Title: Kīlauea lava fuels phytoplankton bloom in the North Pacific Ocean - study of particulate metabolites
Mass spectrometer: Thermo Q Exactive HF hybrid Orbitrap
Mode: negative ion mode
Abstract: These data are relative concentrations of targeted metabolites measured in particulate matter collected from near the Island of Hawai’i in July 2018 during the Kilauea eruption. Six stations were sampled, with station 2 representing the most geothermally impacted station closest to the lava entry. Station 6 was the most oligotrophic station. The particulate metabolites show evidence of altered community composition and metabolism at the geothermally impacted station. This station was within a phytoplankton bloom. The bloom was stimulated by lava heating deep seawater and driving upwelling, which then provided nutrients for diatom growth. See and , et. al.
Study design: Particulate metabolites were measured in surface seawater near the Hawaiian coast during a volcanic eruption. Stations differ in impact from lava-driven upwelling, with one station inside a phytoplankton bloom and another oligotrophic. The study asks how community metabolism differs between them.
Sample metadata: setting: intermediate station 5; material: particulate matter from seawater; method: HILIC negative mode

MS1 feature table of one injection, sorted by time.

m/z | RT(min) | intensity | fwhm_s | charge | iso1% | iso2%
61.017 | 2.08 | 1.4e5 | 13 | - | - | -
61.007 | 2.08 | 1.1e5 | 9 | - | - | -
280.265 | 2.13 | 1.0e5 | 19 | - | - | -
61.027 | 2.14 | 1.9e5 | 22 | - | - | -
187.133 | 2.14 | 1.9e5 | 5 | - | - | -
154.087 | 2.14 | 1.8e5 | 13 | - | - | -
138.019 | 2.16 | 3.2e5 | 6 | - | - | -
137.024 | 2.16 | 3.1e5 | 6 | - | - | -
79.956 | 2.16 | 9.4e4 | 29 | - | - | -
72.992 | 2.16 | 9.2e4 | 8 | - | - | -
125.899 | 2.16 | 7.3e4 | 9 | - | - | -
61.003 | 2.17 | 2.1e5 | 20 | - | - | -
60.947 | 2.17 | 1.9e5 | 22 | - | - | -
61.036 | 2.17 | 1.4e5 | 6 | - | - | -
426.839 | 2.19 | 9.6e4 | 18 | - | - | -
156.943 | 2.21 | 1.0e5 | 9 | - | - | -
170.082 | 2.21 | 9.9e4 | 20 | - | - | -
192.911 | 2.21 | 9.1e4 | 13 | - | - | -
428.837 | 2.21 | 7.5e4 | 18 | - | - | -
171.011 | 2.22 | 3.5e5 | 5 | - | - | -
360.240 | 2.22 | 1.1e5 | 4 | - | - | -
60.976 | 2.22 | 1.1e5 | 13 | - | - | -
61.017 | 2.22 | 1.0e5 | 8 | - | - | -
196.903 | 2.22 | 7.7e4 | 7 | - | - | -
189.113 | 2.24 | 1.3e5 | 7 | - | - | -
61.010 | 2.24 | 1.1e5 | 15 | - | - | -
181.991 | 2.25 | 1.2e5 | 4 | - | - | -
346.872 | 2.25 | 6.7e4 | 20 | - | - | -
157.086 | 2.27 | 3.4e5 | 8 | - | - | -
127.050 | 2.27 | 2.3e5 | 4 | - | - | -
201.076 | 2.27 | 8.2e4 | 8 | - | - | -
167.053 | 2.27 | 8.0e4 | 14 | - | - | -
243.124 | 2.27 | 6.5e4 | 6 | - | - | -
135.044 | 2.28 | 3.3e5 | 4 | - | - | -
217.108 | 2.28 | 2.1e5 | 4 | - | - | -
169.086 | 2.28 | 1.4e5 | 8 | - | - | -
115.039 | 2.28 | 1.3e5 | 15 | - | - | -
187.097 | 2.28 | 1.2e5 | 7 | - | - | -
151.039 | 2.28 | 1.0e5 | 14 | - | - | -
241.108 | 2.28 | 9.2e4 | 4 | - | - | -
